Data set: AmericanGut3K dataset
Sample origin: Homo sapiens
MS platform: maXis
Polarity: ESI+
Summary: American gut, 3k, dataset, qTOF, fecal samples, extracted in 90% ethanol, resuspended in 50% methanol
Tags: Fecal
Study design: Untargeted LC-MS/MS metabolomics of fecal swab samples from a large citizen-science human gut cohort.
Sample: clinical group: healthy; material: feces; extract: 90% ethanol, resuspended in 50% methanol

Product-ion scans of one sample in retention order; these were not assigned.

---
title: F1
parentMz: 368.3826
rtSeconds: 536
x: [83.0846,95.0844,97.1022,128.1107,135.1165,169.1568,183.1201,200.2048,213.1656,247.2393,266.9941,298.3176,323.2774,327.2669,364.8605,366.3180,366.3763]
rel_int: [37,100,50,37,44,44,37,56,35,26,42,45,31,26,26,48,81]

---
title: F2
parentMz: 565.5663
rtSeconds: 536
x: [99.0769,115.0747,117.0887,133.0870,207.1123,221.1335,257.2747,264.1998,281.2928,282.2790,283.2845,299.3051,300.3045,309.3266,310.3109,311.3168,327.3371,328.3443,389.2543,563.3896,563.4935,565.5686]
rel_int: [5,6,7,8,4,6,4,4,23,70,8,14,5,6,72,10,22,4,4,7,5,100]

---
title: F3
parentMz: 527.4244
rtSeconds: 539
x: [95.0832,124.1195,125.1361,133.0844,137.1312,147.1203,208.1998,223.7586,224.2353,236.2349,237.2447,254.2494,275.2042,345.3528,486.3178,490.4607,491.4574,508.4757,509.4766,525.2689,525.3152,527.4305]
rel_int: [6,7,9,6,7,8,6,7,35,100,10,16,8,16,7,15,10,34,18,6,6,14]

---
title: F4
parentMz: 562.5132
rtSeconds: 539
x: [82.0047,91.0245,137.1292,279.2250,280.2721,281.2947,282.2780,283.2794,299.3021,300.3158,309.3254,310.3100,311.3112,327.3387,380.3438,515.3135,541.1855,559.3373,559.3845,559.4803,560.3876,560.4737]
rel_int: [2,4,2,10,3,15,100,12,19,2,18,74,7,10,2,3,2,3,10,5,3,3]

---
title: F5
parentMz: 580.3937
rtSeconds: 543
x: [76.0374,81.0296,89.0560,101.0552,111.1202,117.0894,169.1179,175.0690,184.1664,199.0014,227.1993,228.1996,244.1667,255.2347,256.2383,259.7497,282.2766,307.2798,309.3213,324.2798,577.3433,578.4039]
rel_int: [27,44,43,29,29,92,28,28,29,27,86,46,35,88,49,48,100,28,28,37,30,55]

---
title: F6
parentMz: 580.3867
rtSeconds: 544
x: [117.0901,137.1275,149.1344,161.1290,175.0529,186.0956,186.1219,227.2016,233.1770,255.2332,268.1530,273.1931,280.2676,282.2778,283.2502,295.2163,299.2693,310.3108,313.1994,561.5463,577.4584,580.3879]
rel_int: [14,15,10,10,10,10,11,38,17,46,11,15,11,15,13,14,14,14,11,11,17,100]

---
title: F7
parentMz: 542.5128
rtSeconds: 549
x: [87.0396,97.1021,165.1645,171.1384,252.2695,254.2448,270.2777,271.2747,282.2930,300.2888,312.2852,506.5096,522.4974,524.5039,525.4998,526.5095,539.4356,539.5108,540.4315,540.4926,540.5283,542.5200]
rel_int: [12,7,7,15,51,8,19,10,11,8,12,14,21,57,22,11,18,13,23,13,18,100]

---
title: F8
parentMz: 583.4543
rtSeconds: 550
x: [87.0423,96.0912,123.1132,143.1049,157.1057,165.1431,176.1273,186.1212,213.1700,214.1364,231.1660,233.1771,245.2304,324.3238,331.8177,429.9249,445.2668,532.3727,580.8880,581.3966,581.4418,583.4541]
rel_int: [3,4,3,4,3,3,3,10,3,4,3,4,3,3,3,4,3,3,5,7,22,100]

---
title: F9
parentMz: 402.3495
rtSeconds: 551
x: [111.0452,119.0872,123.1184,137.0593,149.0596,149.0962,163.0754,177.0899,191.1037,192.1078,218.1300,300.1640,302.3015,400.2777,400.3200,400.3573,402.3485]
rel_int: [7,6,6,39,5,8,14,51,13,4,6,5,6,9,7,10,100]

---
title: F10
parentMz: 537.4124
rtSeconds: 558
x: [119.0882,138.1649,150.1407,175.1334,221.1878,228.1979,250.2531,255.2197,266.2868,273.8456,282.2780,283.2767,299.2199,299.3069,312.2736,318.1710,478.1175,506.5014,522.4946,535.2797,535.3300,537.4141]
rel_int: [2,2,3,2,2,2,2,4,2,2,14,2,2,4,3,2,2,2,3,2,2,100]

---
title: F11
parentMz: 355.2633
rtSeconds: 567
x: [106.0624,117.0659,118.0858,121.0984,131.0454,131.0812,133.0961,157.0997,169.0975,195.0635,196.1177,199.1444,225.1602,233.1608,245.1495,255.2070,259.1693,273.1927,293.1761,299.2014,337.2587,355.2637]
rel_int: [5,7,7,7,6,7,5,12,6,7,6,12,6,5,5,9,10,6,5,5,7,100]

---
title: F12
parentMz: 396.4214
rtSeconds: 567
x: [89.0581,97.0624,109.0656,119.0824,125.1323,127.8304,144.1369,177.1253,195.0227,211.1431,228.1736,229.1743,279.7139,299.1569,313.2576,340.3553,393.4431,394.3650,394.4004,394.7798,396.4211]
rel_int: [3,3,4,4,3,3,8,3,2,4,6,4,3,7,4,3,2,2,3,4,100]
